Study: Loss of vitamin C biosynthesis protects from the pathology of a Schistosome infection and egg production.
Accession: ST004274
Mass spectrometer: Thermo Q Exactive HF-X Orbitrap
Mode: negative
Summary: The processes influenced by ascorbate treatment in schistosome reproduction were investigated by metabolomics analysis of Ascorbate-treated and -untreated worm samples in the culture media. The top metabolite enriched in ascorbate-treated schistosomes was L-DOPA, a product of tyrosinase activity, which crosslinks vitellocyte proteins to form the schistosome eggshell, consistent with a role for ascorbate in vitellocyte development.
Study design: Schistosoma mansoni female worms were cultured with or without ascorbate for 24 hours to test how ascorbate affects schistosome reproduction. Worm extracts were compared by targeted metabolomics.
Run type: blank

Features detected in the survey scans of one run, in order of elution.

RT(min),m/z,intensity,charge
5.30,134.865,1.1e5,-
5.30,242.101,7.9e4,-
5.30,174.002,7.9e4,-
5.30,113.991,7.4e4,-
5.30,133.051,7.2e4,-
5.30,132.094,6.6e4,-
5.30,136.863,5.5e4,-
5.30,157.028,5.2e4,-
5.32,179.958,5.1e5,-
5.32,228.000,4.6e5,-
5.32,242.966,4.0e5,-
5.32,201.038,1.8e5,-
5.32,248.058,1.7e5,-
5.32,229.997,1.6e5,-
5.32,144.066,1.2e5,-
5.32,144.030,6.4e4,-
5.32,283.354,5.5e4,-
5.34,168.836,9.4e5,-
5.34,172.830,6.7e5,-
5.34,197.852,5.2e5,-
5.34,195.855,4.2e5,-
5.34,106.041,3.1e5,-
5.34,83.025,1.9e5,-
5.34,202.029,1.5e5,-
5.34,113.036,6.8e4,-
5.36,287.027,1.2e5,-
5.37,94.983,9.2e5,-
5.37,293.028,5.5e5,-
5.37,287.008,3.4e5,-
5.37,390.930,1.9e5,-
5.37,312.953,1.5e5,-
5.37,132.091,9.3e4,-
5.39,285.996,7.2e5,-
5.39,240.970,6.9e5,-
5.39,171.027,6.4e5,-
5.39,270.001,5.9e5,-
5.39,179.056,3.4e5,-
5.39,89.021,3.2e5,-
5.39,190.007,2.0e5,-
5.39,231.036,2.0e5,-
5.39,90.029,1.8e5,-
5.39,275.017,1.2e5,-
5.39,271.228,1.1e5,-
5.41,135.045,5.2e5,-
5.41,566.861,2.4e5,-
5.41,247.014,1.9e5,-
5.41,199.072,1.6e5,-
5.41,222.968,1.4e5,-
5.41,121.039,1.2e5,-
5.43,330.921,1.0e6,-
5.43,308.927,1.0e6,-
5.43,115.021,7.1e5,-
5.43,464.865,7.0e5,-
5.43,426.897,5.4e5,-
5.43,346.895,5.3e5,-
5.43,348.871,4.5e5,-
5.43,89.022,4.1e5,-
5.43,206.994,3.9e5,-
5.43,582.835,3.1e5,-
5.43,114.024,2.9e5,-
5.43,252.970,2.9e5,-
5.43,194.906,2.7e5,-
5.43,480.839,2.6e5,-
5.43,350.868,2.5e5,-
5.43,598.809,2.4e5,-
5.43,678.812,2.1e5,-
5.43,236.993,2.0e5,-
5.43,310.923,1.9e5,-
5.43,171.015,1.8e5,-
5.43,71.014,1.4e5,-
5.43,101.062,1.4e5,-
5.45,324.904,6.6e5,-
5.45,448.891,5.3e5,-
5.45,244.965,2.6e5,-
5.45,442.873,2.2e5,-
5.45,138.020,1.9e5,-
5.45,560.842,1.8e5,-
5.45,332.917,1.6e5,-
5.45,326.900,1.3e5,-
5.45,207.051,1.1e5,-
5.47,176.984,1.0e6,-
5.47,268.946,4.1e5,-
5.47,96.959,2.1e5,-
5.47,156.981,1.9e5,-
5.47,94.737,1.5e5,-
5.47,181.072,1.4e5,-
5.47,77.878,1.2e5,-
5.49,340.877,1.3e6,-
5.49,87.009,1.1e6,-
5.49,81.953,9.7e5,-
5.49,79.971,4.3e5,-
5.49,203.023,3.7e5,-
5.49,192.958,3.6e5,-
5.49,306.069,3.1e5,-
5.49,96.994,2.5e5,-
5.49,255.239,1.9e5,-
5.49,77.822,1.7e5,-
5.49,300.491,1.7e5,-
5.49,218.006,1.5e5,-
5.49,94.221,1.2e5,-
5.51,127.015,2.6e5,-
5.51,146.025,2.3e5,-
5.51,230.922,2.1e5,-
5.51,213.950,1.3e5,-
5.51,288.937,1.2e5,-
5.51,77.890,1.0e5,-
5.51,283.352,9.9e4,-
5.53,234.976,1.9e5,-
5.55,225.430,4.5e5,-
5.55,473.031,4.0e5,-
5.55,606.975,2.7e5,-
5.55,124.040,2.5e5,-
5.55,199.134,2.1e5,-
5.55,490.981,2.1e5,-
5.55,119.059,2.0e5,-
5.55,80.957,1.9e5,-
5.55,143.021,1.3e5,-
5.56,307.112,1.2e6,-
5.56,447.090,1.1e6,1
5.56,92.051,6.8e5,-
5.56,229.135,5.2e5,-
5.56,269.212,3.0e5,-
5.56,108.045,1.5e5,-
5.56,159.066,1.3e5,-
5.56,126.031,1.2e5,-
5.56,144.992,1.1e5,-
5.58,371.035,1.0e6,-
5.58,297.244,3.5e5,-
5.58,218.043,1.5e5,-
5.58,224.023,1.4e5,-
5.58,165.067,1.1e5,-
5.60,325.071,5.8e5,-
5.60,270.001,4.6e5,-
5.60,185.118,2.5e5,-
5.60,120.035,1.6e5,-
5.60,300.492,1.4e5,-
5.60,150.039,1.3e5,-
5.60,77.833,1.3e5,-
5.60,174.993,1.3e5,-
5.60,593.160,1.2e5,-
5.60,77.856,1.1e5,-
5.62,120.038,5.6e5,-
5.62,75.009,4.7e5,-
5.62,247.014,1.4e5,-
5.62,119.032,1.2e5,-
5.64,119.011,2.1e5,-
5.64,158.989,1.6e5,-
5.66,319.095,1.4e6,1
5.66,174.829,9.0e5,-
5.66,172.832,5.7e5,-
5.66,174.827,3.7e5,-
5.66,395.081,2.6e5,-
5.66,125.900,2.0e5,-
5.66,171.833,1.9e5,-
5.66,204.086,1.7e5,-
5.66,119.060,1.0e5,-
5.70,335.069,5.4e5,-
5.70,259.074,3.7e5,-
5.70,237.071,3.6e5,-
5.70,269.212,3.5e5,-
5.70,128.008,3.5e5,-
5.70,773.227,2.7e5,-
5.70,128.063,2.3e5,-
5.70,281.098,1.9e5,-
5.70,156.994,1.4e5,-
5.70,155.071,8.6e4,-
5.70,118.992,8.3e4,-
5.72,134.047,7.0e5,-
5.72,430.122,2.1e5,-
5.72,137.024,1.9e5,-
5.72,389.125,1.9e5,-
5.72,130.051,1.7e5,-
5.72,255.157,1.3e5,-
5.72,207.051,8.6e4,-
5.72,72.009,7.3e4,-
5.73,162.839,1.3e6,-
5.73,203.083,1.2e6,-
5.73,238.089,1.1e6,1
5.73,453.166,6.4e5,-
5.73,79.957,5.4e5,-
5.73,315.120,2.3e5,-
5.73,239.084,2.1e5,-
5.73,193.065,1.9e5,-
5.73,110.025,1.5e5,-
5.73,255.309,1.3e5,-
5.73,136.863,1.1e5,-
5.73,154.051,7.5e4,-
5.73,123.009,6.7e4,-
5.75,311.024,6.8e5,-
5.75,448.179,4.3e5,-
5.75,279.099,3.6e5,-
5.75,256.094,3.2e5,-
5.75,269.249,1.8e5,-
5.75,173.082,1.5e5,-
5.75,370.162,1.4e5,-
5.75,145.062,1.3e5,-
5.75,113.036,8.4e4,-
5.77,75.009,7.0e5,-
5.77,185.057,4.8e5,-
5.77,205.083,4.0e5,-
5.77,197.040,3.9e5,-
5.77,175.072,3.6e5,-
5.77,105.019,3.5e5,-
5.77,134.036,3.4e5,-
5.77,109.041,3.3e5,-
5.77,189.040,3.2e5,-
5.77,114.020,3.0e5,-
5.77,191.020,2.9e5,-
5.77,124.991,2.7e5,-
5.77,111.020,2.6e5,-
5.77,152.886,2.5e5,-
5.77,139.007,2.0e5,-
5.77,199.098,1.7e5,-
5.77,239.060,1.6e5,-
5.77,86.025,1.5e5,-
5.77,141.067,1.5e5,-
5.77,216.099,1.4e5,-
5.77,144.067,1.2e5,-
5.77,224.093,1.2e5,-
5.77,213.186,1.1e5,-
5.77,201.113,1.1e5,-
5.77,177.040,1.1e5,-
5.77,146.046,1.0e5,-
5.77,283.353,9.1e4,-
5.77,132.030,7.4e4,-
5.77,80.965,6.8e4,-
5.79,129.019,5.7e5,-
5.79,167.837,4.8e5,-
5.79,169.834,4.4e5,-
5.79,164.012,4.3e5,-
5.79,127.076,3.4e5,-
5.79,232.094,3.1e5,-
5.79,301.014,2.8e5,-
5.79,313.021,2.8e5,-
5.79,136.892,2.6e5,-
5.79,192.023,2.5e5,-
5.79,294.994,2.4e5,-
5.79,242.078,2.2e5,-
5.79,131.035,2.1e5,-
5.79,96.009,1.8e5,-
5.79,144.030,1.7e5,-
5.79,137.036,1.7e5,-
5.79,85.029,1.6e5,-
5.79,166.009,1.5e5,-
5.79,145.014,1.4e5,-
5.79,185.155,1.3e5,-
5.79,126.020,1.3e5,-
5.79,173.057,1.1e5,-
5.79,124.004,7.6e4,-
5.81,332.147,1.9e5,-
5.81,185.082,1.4e5,-
5.81,102.064,1.2e5,-
5.81,176.961,8.4e4,-
5.83,135.030,1.3e6,-
5.83,187.098,1.3e6,-
5.83,78.919,1.2e6,-
5.83,80.917,1.2e6,-
5.83,245.114,6.3e5,1
5.83,226.996,4.6e5,-
5.83,152.939,4.2e5,-
5.83,102.056,4.0e5,-
5.83,132.954,3.3e5,-
5.83,147.030,3.1e5,-
5.83,227.016,3.0e5,-
5.83,111.009,2.8e5,-
5.83,113.991,2.2e5,-
5.83,89.040,2.2e5,-
5.83,137.940,2.1e5,-
5.83,385.975,1.9e5,-
5.83,227.104,1.9e5,-
5.83,140.072,1.8e5,-
5.83,158.082,1.8e5,-
5.83,122.025,1.7e5,-
5.83,131.046,1.4e5,-
5.83,340.998,1.4e5,-
5.83,215.033,1.4e5,-
5.83,314.905,1.2e5,-
5.83,132.923,1.1e5,-
5.83,221.082,1.0e5,-
5.83,242.176,9.9e4,-
5.83,135.895,8.6e4,-
5.83,112.004,7.6e4,-
5.83,202.083,7.6e4,-
5.83,417.180,5.8e4,-
5.83,172.106,5.6e4,-
5.85,134.895,8.6e5,-
5.85,152.887,7.2e5,-
5.85,259.130,7.0e5,1
5.85,233.017,6.9e5,-
5.85,135.945,5.4e5,-
5.85,209.989,5.0e5,-
5.85,174.012,3.8e5,-
5.85,229.083,3.6e5,-
5.85,161.057,3.0e5,-
5.85,243.062,2.8e5,-
5.85,151.890,2.3e5,-
5.85,118.051,1.7e5,-
5.85,211.986,1.7e5,-
5.85,136.877,1.5e5,-
5.85,278.055,1.4e5,-
5.85,282.208,1.4e5,-
5.85,239.004,1.2e5,-
5.85,256.060,9.3e4,-
5.85,136.011,9.3e4,-
5.85,186.114,8.7e4,-
5.85,126.056,8.3e4,-
5.85,184.061,7.9e4,-
5.85,368.983,7.3e4,-
5.85,255.159,7.2e4,-
5.85,224.040,7.2e4,-
5.85,339.200,7.1e4,-
5.85,243.088,6.8e4,-
5.85,162.020,5.8e4,-
5.87,208.935,1.2e6,-
5.87,168.836,1.1e6,-
5.87,94.964,1.1e6,-
5.87,198.954,1.0e6,-
5.87,212.951,9.2e5,-
5.87,196.065,9.1e5,-
5.87,172.958,8.5e5,-
5.87,258.921,8.3e5,-
5.87,172.830,7.8e5,-
5.87,94.998,7.6e5,-
5.87,144.002,7.4e5,-
5.87,132.868,7.0e5,-
5.87,238.092,5.2e5,-
5.87,95.984,5.1e5,-
5.87,210.932,4.3e5,-
5.87,95.980,4.2e5,-
5.87,217.003,4.0e5,-
5.87,169.098,3.5e5,-
5.87,134.865,3.2e5,-
5.87,201.026,2.8e5,-
5.87,276.932,2.6e5,-
5.87,154.937,2.5e5,-
5.87,302.928,2.1e5,-
5.87,325.184,2.0e5,-
5.87,311.169,1.9e5,-
5.87,136.863,1.8e5,-
5.87,130.889,1.8e5,-
5.87,199.954,1.6e5,-
5.87,241.094,1.6e5,-
5.87,437.053,1.6e5,-
5.87,148.015,1.5e5,-
5.87,166.980,1.4e5,-
5.87,406.902,1.3e5,-
5.87,327.181,1.3e5,-
5.87,259.921,1.3e5,-
5.87,359.076,1.1e5,-
5.87,277.071,1.1e5,-
5.87,229.072,9.9e4,-
5.87,380.906,8.9e4,-
5.87,148.895,7.9e4,-
5.87,297.153,7.9e4,-
5.87,286.772,7.7e4,-
5.87,311.912,7.2e4,-
5.87,166.861,7.2e4,-
5.87,275.936,6.7e4,-
5.87,353.009,5.2e4,-
5.87,164.839,4.9e4,-
5.89,110.899,6.8e5,-
5.89,356.915,1.1e5,-
5.89,319.990,8.8e4,-
5.89,234.931,8.6e4,-
5.89,172.098,8.1e4,-
5.89,346.891,8.0e4,-
5.89,180.860,7.8e4,-
5.89,227.165,7.4e4,-
5.89,78.959,7.1e4,-
5.89,150.042,7.0e4,-
5.89,144.870,5.1e4,-
5.89,163.061,5.1e4,-
5.91,246.057,1.2e6,1
5.91,87.009,1.2e6,-
5.91,108.902,9.8e5,-
5.91,114.056,9.2e5,-
5.91,252.942,5.6e5,-
5.91,94.990,2.2e5,-
5.91,174.964,2.2e5,-
5.91,251.945,1.8e5,-
5.91,156.043,1.4e5,-
5.91,165.041,1.4e5,-
5.91,132.946,1.1e5,-
5.91,72.943,1.1e5,-
5.91,253.942,1.0e5,-
5.91,92.945,7.9e4,-
5.91,300.749,6.7e4,-
5.91,200.951,6.5e4,-
5.91,151.040,6.3e4,-
5.93,117.019,5.2e5,-
5.93,102.020,4.8e5,-
5.93,96.922,4.5e5,-
5.93,88.004,3.7e5,-
5.93,128.892,1.8e5,-
5.93,145.051,1.7e5,-
5.93,92.930,1.4e5,-
5.93,70.946,9.3e4,-
5.93,127.040,5.9e4,-
5.93,226.816,5.2e4,-
5.94,196.065,4.9e5,-
